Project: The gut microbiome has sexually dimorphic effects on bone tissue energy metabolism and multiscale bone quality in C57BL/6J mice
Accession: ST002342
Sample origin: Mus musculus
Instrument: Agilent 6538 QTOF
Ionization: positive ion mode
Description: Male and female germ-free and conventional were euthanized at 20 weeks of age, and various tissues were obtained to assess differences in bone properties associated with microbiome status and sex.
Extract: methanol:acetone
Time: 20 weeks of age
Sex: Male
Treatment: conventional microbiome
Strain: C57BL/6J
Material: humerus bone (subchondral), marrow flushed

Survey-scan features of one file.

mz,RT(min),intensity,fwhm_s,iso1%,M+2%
365.293,5.00,4.6e4,8,21,-
148.059,5.00,3.0e4,10,-,-
405.017,5.00,1.3e4,12,-,-
192.155,5.00,1.2e4,49,-,-
485.351,5.00,1.2e4,14,-,-
230.155,5.00,9.6e3,30,-,-
399.006,5.00,9.6e3,12,-,-
442.295,5.00,9.4e3,11,-,-
596.036,5.00,9.4e3,10,-,-
102.053,5.02,8.1e4,16,-,-
130.048,5.02,4.7e4,14,-,-
192.020,5.02,4.6e4,14,-,-
214.003,5.02,4.4e4,18,-,-
229.976,5.02,1.9e4,18,-,-
360.998,5.02,1.6e4,18,-,-
383.038,5.02,1.5e4,14,-,-
130.084,5.02,1.2e4,15,-,-
420.989,5.02,1.1e4,12,-,-
120.063,5.09,1.1e4,12,-,-
428.227,5.11,4.4e4,7,42,-
833.464,5.11,1.7e4,8,49,-
436.209,5.11,1.4e4,7,-,-
179.997,5.11,1.2e4,11,-,-
357.209,5.13,4.8e4,14,19,-
122.068,5.13,4.2e4,12,-,-
164.024,5.13,2.5e4,11,-,-
144.045,5.13,1.5e4,11,-,-
348.007,5.13,9.4e3,30,-,-
125.087,5.20,1.1e5,76,-,-
138.101,5.20,9.6e4,29,11,-
124.163,5.20,1.4e4,56,-,-
124.175,5.20,9.4e3,56,-,-
124.132,5.22,6.6e4,59,5,-
124.152,5.22,3.4e4,33,-,-
150.012,5.22,1.4e4,12,-,-
152.115,5.22,1.3e4,78,-,-
332.034,5.22,9.9e3,33,-,-
836.529,5.25,3.3e4,18,53,-
858.516,5.25,1.1e4,18,55,-
812.533,5.27,1.8e4,20,48,-
199.985,5.31,1.1e4,26,-,-
116.069,5.34,1.8e5,14,7,-
160.031,5.34,3.6e4,11,-,-
138.052,5.34,2.6e4,16,-,-
450.237,5.36,3.8e4,8,53,-
877.486,5.36,1.3e4,8,50,-
788.534,5.40,1.2e4,20,51,-
138.097,5.45,8.8e4,33,-,-
296.044,5.45,1.1e4,16,-,-
207.010,5.52,1.3e4,22,-,-
191.038,5.54,5.7e4,20,9,-
158.114,5.56,1.4e5,12,10,-
297.176,5.56,1.8e4,10,-,-
464.308,5.56,1.5e4,12,43,-
466.326,5.56,1.3e4,11,33,-
130.048,5.59,8.4e4,19,9,-
460.270,5.59,1.1e4,10,-,-
921.510,5.59,1.0e4,7,-,-
438.289,5.61,4.7e4,10,27,-
472.247,5.61,3.5e4,10,39,-
166.079,5.61,2.2e4,12,-,-
385.267,5.61,1.0e4,12,-,-
144.099,5.63,2.6e5,11,8,-
526.282,5.63,1.6e5,10,32,-
283.160,5.63,4.1e4,11,16,-
548.264,5.63,3.9e4,11,-,-
524.265,5.63,1.4e4,12,-,-
549.274,5.63,1.2e4,15,51,-
570.247,5.63,9.7e3,11,-,-
502.284,5.65,5.3e4,12,28,-
504.297,5.70,1.9e4,11,24,-
132.063,5.70,9.6e3,11,-,-
118.082,5.72,2.9e6,12,5,1
140.066,5.72,3.0e5,15,7,-
257.141,5.72,2.9e5,12,11,2
482.314,5.72,5.7e4,11,24,-
156.039,5.72,5.2e4,20,-,-
480.300,5.72,3.1e4,11,26,-
478.282,5.72,2.4e4,12,31,-
454.283,5.75,3.8e4,7,26,-
235.163,5.75,1.9e4,11,-,-
627.526,5.75,1.4e4,19,38,-
476.269,5.75,1.1e4,10,-,-
909.534,5.77,1.5e4,18,57,28
494.264,5.84,3.9e4,8,44,-
878.557,5.88,6.9e4,8,57,-
900.536,5.88,1.6e4,8,58,-
473.140,5.90,3.5e4,18,20,-
451.160,5.90,3.4e4,19,-,-
854.558,5.93,3.8e4,10,52,-
790.566,5.95,2.0e4,5,50,-
834.589,5.97,1.7e5,7,51,21
856.573,5.97,3.9e4,8,51,-
852.539,5.97,3.2e4,8,55,-
192.097,5.97,9.8e3,8,-,-
830.555,5.99,1.9e5,8,50,-
832.571,5.99,1.2e5,8,47,-
818.591,5.99,1.5e4,8,-,-
506.353,5.99,1.3e4,12,-,-
820.573,5.99,1.3e4,7,-,-
